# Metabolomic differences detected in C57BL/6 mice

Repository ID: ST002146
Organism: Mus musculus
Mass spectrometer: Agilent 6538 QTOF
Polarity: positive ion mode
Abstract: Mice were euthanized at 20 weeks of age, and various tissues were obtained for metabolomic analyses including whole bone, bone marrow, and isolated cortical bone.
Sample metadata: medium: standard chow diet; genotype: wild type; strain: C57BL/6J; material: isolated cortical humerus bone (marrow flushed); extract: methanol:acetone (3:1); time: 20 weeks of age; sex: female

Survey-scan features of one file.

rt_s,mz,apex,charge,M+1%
101,734.548,1.2e3,-,-
102,710.468,5.4e3,-,-
102,444.397,2.7e3,-,-
102,961.421,2.2e3,-,-
102,919.532,2.1e3,-,-
102,220.106,2.0e3,-,-
102,112.072,1.8e3,-,-
102,445.953,1.3e3,-,-
104,304.292,5.8e3,-,-
104,926.629,4.3e3,-,-
104,472.429,3.5e3,1,35
104,492.997,1.7e3,-,-
105,298.340,4.6e3,-,-
105,372.238,4.5e3,-,-
105,458.287,4.5e3,1,36
105,898.596,3.9e3,1,53
105,200.123,3.6e3,-,-
105,295.087,3.0e3,-,-
105,538.334,2.2e3,-,-
105,829.523,1.8e3,-,-
105,709.134,1.1e3,-,-
106,226.100,4.4e3,-,-
106,504.297,3.8e3,-,-
106,324.241,3.1e3,-,-
106,303.171,2.4e3,-,-
106,550.620,2.3e3,-,-
106,577.403,1.8e3,-,-
106,430.382,1.6e3,-,-
106,109.081,1.4e3,-,-
106,818.611,1.3e3,-,-
106,311.002,1.2e3,-,-
106,167.026,1.2e3,-,-
106,828.572,1.2e3,-,-
108,430.259,6.3e3,1,36
108,451.205,3.7e3,-,-
108,360.357,2.9e3,-,-
108,357.018,2.3e3,-,-
108,702.850,2.1e3,-,-
108,161.013,1.7e3,-,-
108,833.474,1.5e3,-,-
108,355.148,1.4e3,-,-
109,184.977,5.1e3,-,-
109,162.996,3.5e3,-,-
109,463.267,3.0e3,-,-
109,400.334,3.0e3,-,-
109,548.321,2.7e3,-,-
109,305.300,2.3e3,-,-
109,273.160,1.7e3,-,-
109,188.026,1.7e3,-,-
109,210.144,1.2e3,-,-
110,937.459,4.0e3,1,46
110,258.275,3.5e3,-,-
110,368.417,2.4e3,-,-
110,621.434,1.6e3,-,-
110,853.598,1.3e3,-,-
110,833.484,1.3e3,-,-
112,824.682,4.8e3,-,-
112,870.479,4.6e3,-,-
112,358.222,4.4e3,-,-
112,1005.445,2.1e3,-,-
112,373.239,1.7e3,-,-
112,213.144,1.4e3,-,-
112,837.586,1.4e3,-,-
112,213.007,1.3e3,-,-
112,423.154,1.2e3,-,-
113,748.536,4.5e3,-,-
113,177.107,3.8e3,-,-
113,402.264,1.9e3,-,-
113,344.209,1.8e3,-,-
113,406.972,1.8e3,-,-
113,551.346,1.6e3,-,-
114,412.237,4.5e3,2,41
114,162.992,2.9e3,-,-
114,298.965,2.3e3,-,-
114,347.197,2.0e3,-,-
114,367.236,2.0e3,-,-
114,332.972,1.7e3,-,-
114,549.323,1.4e3,-,-
114,140.103,1.2e3,-,-
114,554.437,1.2e3,-,-
116,139.104,6.2e3,-,-
116,315.156,5.7e3,-,-
116,864.614,3.2e3,1,76
116,214.248,2.8e3,-,-
116,353.217,1.6e3,-,-
116,157.140,1.6e3,-,-
117,429.163,6.0e3,-,-
117,277.100,5.0e3,-,-
117,191.024,4.0e3,-,-
117,338.983,3.3e3,-,-
117,502.315,3.1e3,-,-
117,119.123,3.0e3,-,-
117,329.043,2.7e3,-,-
117,836.583,1.9e3,-,-
117,161.132,1.8e3,-,-
117,391.222,1.6e3,-,-
117,550.946,1.4e3,-,-
119,576.351,4.9e3,-,-
119,275.141,4.2e3,-,-
119,414.981,3.1e3,-,-
119,927.631,3.0e3,-,-
119,970.656,2.9e3,1,56
119,389.243,2.1e3,-,-
119,542.943,2.1e3,-,-
119,873.545,1.9e3,-,-
119,241.152,1.7e3,-,-
119,219.982,1.5e3,-,-
119,686.926,1.5e3,-,-
119,896.620,1.4e3,-,-
119,618.939,1.3e3,-,-
120,474.283,5.3e3,-,-
120,311.125,2.0e3,-,-
120,626.394,1.9e3,-,-
120,367.230,1.6e3,-,-
120,678.892,1.4e3,-,-
121,441.257,6.3e3,2,51
121,820.592,4.1e3,-,-
121,422.939,4.1e3,-,-
121,490.930,4.0e3,-,-
121,344.926,2.9e3,-,-
121,942.622,1.9e3,-,-
121,447.290,1.7e3,-,-
121,170.114,1.7e3,-,-
121,480.247,1.5e3,-,-
121,284.907,1.5e3,-,-
121,361.144,1.5e3,-,-
121,909.641,1.4e3,-,-
123,304.298,2.4e3,-,-
123,496.819,2.3e3,-,-
123,233.093,2.3e3,-,-
123,847.854,1.6e3,-,-
123,298.971,1.3e3,-,-
123,483.308,1.2e3,-,-
124,420.882,5.0e3,-,-
124,558.918,4.3e3,-,-
124,151.121,4.2e3,-,-
124,352.890,4.2e3,-,-
125,692.827,4.9e3,-,-
125,556.856,4.3e3,-,-
125,264.132,4.2e3,-,-
125,110.031,4.2e3,-,-
125,410.248,3.4e3,-,-
125,523.270,3.3e3,-,-
125,762.876,3.1e3,-,-
125,896.786,2.7e3,-,-
125,474.934,2.1e3,-,-
125,839.833,1.9e3,-,-
125,966.834,1.9e3,-,-
125,567.882,1.6e3,-,-
125,335.159,1.6e3,-,-
125,1124.790,1.4e3,-,-
125,988.828,1.3e3,-,-
125,793.562,1.3e3,-,-
127,1042.786,3.8e3,-,-
127,626.899,2.7e3,-,-
127,165.135,2.1e3,-,-
127,898.848,2.0e3,-,-
127,497.323,1.8e3,-,-
127,703.855,1.7e3,-,-
128,624.837,5.5e3,-,-
128,404.912,4.8e3,-,-
128,760.812,4.7e3,-,-
128,744.839,3.8e3,-,-
128,321.123,3.2e3,-,-
128,694.888,2.9e3,-,-
128,964.775,2.4e3,-,-
128,598.842,1.8e3,-,-
128,1100.745,1.6e3,-,-
128,1314.735,1.6e3,-,-
128,882.864,1.6e3,-,-
128,1018.833,1.3e3,-,-
128,938.778,1.2e3,-,-
129,676.854,5.1e3,-,-
129,256.957,4.8e3,-,-
129,277.118,4.3e3,-,-
129,828.802,3.8e3,-,-
129,319.169,3.4e3,-,-
129,196.128,3.3e3,-,-
129,1178.762,3.0e3,-,-
129,812.830,2.3e3,-,-
129,1246.739,2.2e3,-,-
129,268.958,2.0e3,-,-
129,882.851,1.8e3,-,-
129,242.131,1.8e3,-,-
129,445.270,1.7e3,-,-
129,183.010,1.5e3,-,-
129,550.620,1.4e3,-,-
131,488.867,4.9e3,-,-
131,974.800,4.6e3,-,-
131,452.210,4.1e3,-,-
131,464.270,4.0e3,-,-
131,523.262,3.8e3,-,-
131,488.329,3.0e3,-,-
131,363.195,2.8e3,-,-
131,880.818,2.7e3,-,-
131,475.298,2.6e3,-,-
131,455.284,2.2e3,-,-
131,948.804,2.1e3,-,-
131,759.470,2.0e3,-,-
131,1032.761,2.0e3,-,-
